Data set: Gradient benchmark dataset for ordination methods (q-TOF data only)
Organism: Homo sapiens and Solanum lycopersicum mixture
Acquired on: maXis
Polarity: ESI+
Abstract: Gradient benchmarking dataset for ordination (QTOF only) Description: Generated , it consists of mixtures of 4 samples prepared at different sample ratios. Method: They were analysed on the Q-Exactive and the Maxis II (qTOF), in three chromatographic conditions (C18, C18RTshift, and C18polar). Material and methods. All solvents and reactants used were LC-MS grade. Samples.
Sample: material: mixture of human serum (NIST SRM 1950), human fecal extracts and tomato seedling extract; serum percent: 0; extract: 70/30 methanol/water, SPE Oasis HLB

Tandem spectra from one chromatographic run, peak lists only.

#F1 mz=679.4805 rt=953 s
[377.2650,999]  [378.2672,244]  [401.2658,211]  [493.2483,172]
[495.2686,133]  [511.2601,138]  [549.3073,176]  [567.3157,121]
[677.5317,723]  [679.4885,266]

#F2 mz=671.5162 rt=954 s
[123.0811,53]  [169.0471,46]  [277.2494,77]  [309.2382,63]
[611.4961,52]  [612.5057,64]  [636.4745,82]  [669.3396,69]
[669.5161,140]  [671.5219,999]

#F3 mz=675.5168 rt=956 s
[321.2373,641]  [377.2639,957]  [378.2728,108]  [401.2696,205]
[511.2664,157]  [549.3121,100]  [672.3828,428]  [672.5257,319]
[673.5208,142]  [675.5118,999]

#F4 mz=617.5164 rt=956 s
[123.0433,236]  [323.2598,158]  [331.9473,147]  [393.9714,290]
[415.9711,209]  [475.9789,241]  [477.9872,265]  [540.0033,705]
[558.0076,289]  [617.5087,999]

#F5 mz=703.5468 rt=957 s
[323.2549,61]  [403.2819,471]  [404.2813,91]  [417.2537,45]
[573.4896,61]  [701.3506,91]  [701.4256,999]  [701.5276,64]
[701.5684,48]  [703.5455,376]

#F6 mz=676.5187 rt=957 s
[321.2375,608]  [377.2639,999]  [378.2671,219]  [401.2624,222]
[495.2616,83]  [549.3103,82]  [567.3267,85]  [617.5097,78]
[673.3860,119]  [676.5218,372]

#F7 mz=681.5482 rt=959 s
[113.0601,213]  [303.2678,477]  [321.2808,207]  [401.2672,305]
[439.2010,198]  [495.2682,272]  [551.3215,304]  [573.4904,181]
[679.5296,744]  [681.5458,999]

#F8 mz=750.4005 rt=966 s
[344.2265,45]  [447.2895,40]  [647.4124,47]  [709.2703,64]
[709.3789,999]  [710.3846,448]  [711.3823,501]  [712.3655,136]
[712.4208,64]  [750.4081,57]

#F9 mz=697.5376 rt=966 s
[233.1702,48]  [301.2437,55]  [335.2489,48]  [345.2309,59]
[414.3044,57]  [419.2492,49]  [627.4926,92]  [639.4696,53]
[695.5280,235]  [697.5385,999]

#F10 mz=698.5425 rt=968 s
[137.0958,104]  [347.2233,99]  [414.2969,132]  [417.2591,137]
[419.2526,111]  [511.2517,121]  [629.4680,154]  [630.4817,150]
[641.5032,106]  [698.5384,999]

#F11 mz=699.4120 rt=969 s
[109.1013,38]  [177.1180,39]  [335.2596,38]  [347.2226,57]
[401.2649,52]  [419.2645,62]  [629.4711,154]  [630.4756,89]
[697.5380,620]  [699.4147,999]

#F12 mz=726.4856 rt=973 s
[451.2204,83]  [535.2910,69]  [591.3549,164]  [647.4228,310]
[648.4133,88]  [648.4467,97]  [655.4908,75]  [685.4337,999]
[686.4382,614]  [687.4414,167]

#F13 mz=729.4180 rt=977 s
[323.1902,109]  [451.2250,148]  [473.2057,91]  [647.4201,120]
[648.4170,84]  [683.4181,185]  [684.4232,87]  [685.4352,999]
[686.4375,840]  [687.4449,182]

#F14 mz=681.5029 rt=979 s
[341.2486,84]  [401.2638,999]  [402.2739,244]  [403.2729,123]
[423.1646,50]  [495.2717,59]  [496.2608,48]  [551.3333,77]
[621.4924,104]  [681.5122,574]

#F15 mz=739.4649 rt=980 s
[333.1424,58]  [401.2652,736]  [402.2766,126]  [655.4656,56]
[681.4269,90]  [681.5033,999]  [682.5188,237]  [683.5118,126]
[683.5585,89]  [737.5275,121]

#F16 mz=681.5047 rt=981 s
[125.0208,22]  [341.2475,14]  [401.2648,999]  [402.2031,13]
[402.2691,254]  [403.2747,30]  [495.2666,12]  [579.4818,17]
[621.4807,16]  [681.5060,706]

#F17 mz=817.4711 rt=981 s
[153.1392,62]  [196.1072,52]  [381.2081,51]  [401.2670,786]
[402.2668,115]  [403.2654,53]  [681.5054,999]  [682.5139,366]
[683.5111,194]  [705.4969,52]

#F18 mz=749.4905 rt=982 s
[325.2097,26]  [401.2662,762]  [402.2708,214]  [403.2794,42]
[681.5046,999]  [682.5110,485]  [683.5088,100]  [709.3762,138]
[710.4019,38]  [711.3787,27]

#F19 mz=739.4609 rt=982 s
[401.1872,26]  [401.2664,459]  [402.2701,74]  [681.3416,29]
[681.5059,999]  [682.3965,32]  [682.5143,380]  [683.5120,77]
[737.4704,36]  [737.5508,48]

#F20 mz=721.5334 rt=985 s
[148.9933,70]  [359.2510,71]  [445.2948,498]  [446.2855,131]
[495.2774,82]  [551.3400,132]  [607.3937,94]  [623.3929,75]
[719.5037,75]  [721.5385,999]

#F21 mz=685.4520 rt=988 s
[321.2397,388]  [322.2489,128]  [401.2673,187]  [402.2700,295]
[574.4933,110]  [615.4863,140]  [623.4912,117]  [669.5002,262]
[682.5161,173]  [683.5227,999]

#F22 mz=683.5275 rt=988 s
[321.2386,332]  [322.2355,139]  [401.2634,999]  [402.2691,181]
[573.4818,151]  [615.5010,172]  [622.4894,154]  [623.5022,116]
[681.5009,587]  [683.5200,946]

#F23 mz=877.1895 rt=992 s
[285.0377,69]  [359.0570,186]  [433.0774,121]  [434.0699,98]
[467.1059,329]  [468.0997,141]  [541.1198,999]  [542.1249,437]
[543.1226,248]  [615.1375,122]

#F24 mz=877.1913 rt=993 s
[359.0565,448]  [433.0767,397]  [434.0736,123]  [467.1027,439]
[468.0917,207]  [469.1003,101]  [541.1193,999]  [542.1216,470]
[543.1296,179]  [616.1335,95]

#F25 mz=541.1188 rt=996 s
[112.0604,52]  [123.0422,56]  [167.0585,68]  [177.0857,58]
[256.2641,191]  [283.2571,82]  [284.2995,120]  [301.0593,102]
[311.3008,114]  [541.1205,999]

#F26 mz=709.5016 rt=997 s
[359.2543,312]  [495.2614,494]  [551.3276,336]  [595.4657,307]
[607.3866,387]  [641.5124,999]  [642.5168,369]  [643.5150,159]
[664.4670,122]  [707.4557,169]

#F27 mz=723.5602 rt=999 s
[148.9992,46]  [361.2691,182]  [362.2722,58]  [445.2950,282]
[594.4536,53]  [685.3499,67]  [685.4335,667]  [686.4462,155]
[721.5410,50]  [723.5525,999]

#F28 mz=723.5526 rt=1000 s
[361.2702,94]  [362.2797,23]  [445.2932,382]  [446.2966,76]
[447.2965,22]  [663.5380,26]  [664.5436,24]  [685.4346,179]
[686.4342,23]  [723.5524,999]

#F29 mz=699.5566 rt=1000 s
[193.0818,53]  [195.1004,49]  [337.2714,92]  [360.2552,71]
[365.1949,70]  [575.5012,55]  [641.5140,111]  [697.5280,109]
[699.5524,999]

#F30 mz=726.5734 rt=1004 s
[148.9974,60]  [361.2673,82]  [363.2863,72]  [451.2237,62]
[597.4808,49]  [685.4368,999]  [686.4374,378]  [723.5551,327]
[724.5549,246]  [726.5719,650]

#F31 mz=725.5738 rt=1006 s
[363.2917,57]  [377.2639,44]  [657.5094,62]  [658.5108,23]
[665.5375,23]  [685.4349,329]  [686.4383,122]  [723.4929,22]
[723.5538,136]  [725.5677,999]

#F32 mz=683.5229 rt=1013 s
[123.1119,102]  [153.0494,72]  [237.1067,77]  [261.2163,92]
[401.2651,999]  [402.2667,322]  [403.2860,250]  [623.4963,310]
[681.5319,154]  [683.5262,555]

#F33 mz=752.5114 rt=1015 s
[401.2660,571]  [402.2667,173]  [403.2833,84]  [404.2828,56]
[623.4986,73]  [683.5219,999]  [684.5270,500]  [685.5340,171]
[709.3669,58]  [711.3788,51]

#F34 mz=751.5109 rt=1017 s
[125.0225,26]  [299.2382,19]  [401.2635,766]  [402.2194,18]
[402.2664,206]  [403.2762,82]  [683.3942,19]  [683.5219,999]
[684.5256,528]  [685.5266,163]

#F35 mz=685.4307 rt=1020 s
[401.1964,21]  [401.2651,999]  [402.2686,262]  [403.2712,33]
[404.2771,11]  [581.4891,43]  [624.5055,13]  [683.3878,12]
[683.5216,661]  [685.4365,382]
